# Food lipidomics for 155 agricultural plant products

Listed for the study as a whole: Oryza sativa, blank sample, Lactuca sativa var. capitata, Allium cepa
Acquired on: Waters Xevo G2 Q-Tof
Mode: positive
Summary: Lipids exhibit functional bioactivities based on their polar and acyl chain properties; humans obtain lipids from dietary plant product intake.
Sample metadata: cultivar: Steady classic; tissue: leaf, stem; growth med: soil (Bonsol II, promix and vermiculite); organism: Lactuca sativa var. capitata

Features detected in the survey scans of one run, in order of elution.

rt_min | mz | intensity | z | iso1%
3.71 | 805.5694 | 7.0e2 | - | -
3.75 | 777.5062 | 1.5e3 | - | -
3.75 | 806.5670 | 7.2e2 | - | -
3.82 | 1475.0237 | 1.5e3 | - | -
3.82 | 750.5346 | 1.1e3 | - | -
3.82 | 1462.0160 | 9.7e2 | 1 | 96
3.93 | 848.5777 | 1.3e3 | - | -
3.93 | 851.6029 | 1.2e3 | - | -
3.96 | 815.5992 | 4.9e2 | - | -
3.96 | 1402.9853 | 3.6e2 | - | -
4.00 | 1431.0353 | 1.4e3 | - | -
4.00 | 1520.1018 | 1.3e3 | - | -
4.00 | 1521.0646 | 1.2e3 | - | -
4.07 | 701.5123 | 1.5e3 | - | -
4.10 | 413.7938 | 1.3e3 | - | -
4.10 | 904.5725 | 1.0e3 | - | -
4.15 | 754.5493 | 1.5e3 | - | -
4.15 | 852.5979 | 4.4e2 | - | -
4.18 | 184.0750 | 1.4e3 | - | -
4.18 | 950.6137 | 5.0e2 | - | -
4.22 | 620.5260 | 1.5e3 | - | -
4.25 | 1521.1070 | 1.2e3 | - | -
4.25 | 758.3265 | 9.7e2 | - | -
4.28 | 843.6339 | 1.4e3 | - | -
4.28 | 713.4892 | 7.2e2 | - | -
4.28 | 818.6235 | 4.6e2 | - | -
4.32 | 149.0229 | 5.0e2 | - | -
4.36 | 927.5315 | 1.6e3 | - | -
4.36 | 688.4888 | 5.9e2 | - | -
4.39 | 904.5606 | 9.0e2 | - | -
4.43 | 965.7018 | 1.0e3 | - | -
4.43 | 553.4355 | 9.2e2 | - | -
4.43 | 790.5800 | 4.0e2 | - | -
4.46 | 868.6469 | 5.5e2 | - | -
4.46 | 764.5431 | 4.0e2 | - | -
4.50 | 922.5000 | 1.2e3 | - | -
4.50 | 907.6868 | 8.8e2 | - | -
4.50 | 803.5578 | 8.2e2 | - | -
4.50 | 904.5396 | 6.1e2 | - | -
4.50 | 989.6649 | 5.0e2 | - | -
4.53 | 921.5076 | 1.1e3 | - | -
4.53 | 171.1467 | 4.5e2 | - | -
4.56 | 818.6375 | 1.5e3 | - | -
4.56 | 778.5343 | 8.8e2 | - | -
4.56 | 970.5692 | 6.8e2 | - | -
4.56 | 457.8424 | 6.4e2 | - | -
4.56 | 811.6315 | 4.8e2 | - | -
4.60 | 1547.1718 | 9.9e2 | - | -
4.60 | 740.5308 | 3.0e2 | - | -
4.63 | 939.6810 | 5.7e2 | - | -
4.63 | 717.5376 | 5.4e2 | - | -
4.63 | 947.5675 | 5.1e2 | - | -
4.66 | 808.5799 | 1.2e3 | - | -
4.66 | 391.2809 | 6.2e2 | - | -
4.68 | 888.4924 | 5.7e2 | - | -
4.71 | 905.5643 | 1.5e3 | - | -
4.71 | 339.2936 | 9.6e2 | - | -
4.71 | 888.5729 | 7.8e2 | - | -
4.71 | 601.4241 | 6.9e2 | - | -
4.71 | 689.4940 | 6.0e2 | - | -
4.74 | 714.5124 | 1.2e3 | - | -
4.74 | 906.5807 | 8.6e2 | - | -
4.74 | 688.4954 | 4.5e2 | - | -
4.74 | 913.5298 | 4.0e2 | - | -
4.74 | 733.5464 | 3.1e2 | - | -
4.78 | 885.5695 | 1.5e3 | - | -
4.78 | 817.5884 | 9.1e2 | - | -
4.82 | 649.5564 | 9.4e2 | - | -
4.82 | 763.6074 | 8.2e2 | - | -
4.82 | 169.1323 | 5.2e2 | - | -
4.82 | 717.5288 | 4.3e2 | - | -
4.85 | 826.6287 | 9.8e2 | - | -
4.85 | 149.9314 | 7.8e2 | - | -
4.85 | 170.1280 | 5.4e2 | - | -
4.85 | 663.5718 | 3.4e2 | - | -
4.89 | 550.4161 | 1.1e3 | - | -
4.89 | 188.9590 | 9.5e2 | - | -
4.89 | 677.5969 | 6.4e2 | - | -
4.89 | 963.5921 | 4.6e2 | - | -
4.89 | 772.6065 | 3.8e2 | - | -
4.89 | 932.6058 | 3.0e2 | - | -
4.92 | 1007.6153 | 3.6e2 | - | -
4.92 | 953.5334 | 3.2e2 | - | -
4.94 | 896.6730 | 1.4e3 | - | -
4.94 | 584.5236 | 1.2e3 | - | -
4.94 | 690.5206 | 9.4e2 | - | -
4.94 | 715.5069 | 7.2e2 | - | -
4.96 | 905.5287 | 8.5e2 | - | -
4.96 | 378.3389 | 3.5e2 | - | -
4.98 | 757.5641 | 1.1e3 | - | -
4.99 | 641.5892 | 4.1e2 | - | -
4.99 | 533.4602 | 3.7e2 | - | -
4.99 | 917.5717 | 3.6e2 | - | -
4.99 | 167.0359 | 3.2e2 | - | -
5.01 | 668.6190 | 1.4e3 | - | -
5.01 | 430.3818 | 6.3e2 | - | -
5.01 | 842.5692 | 5.6e2 | - | -
5.01 | 207.1577 | 3.4e2 | - | -
5.01 | 695.4641 | 3.3e2 | - | -
5.03 | 690.5057 | 1.3e3 | - | -
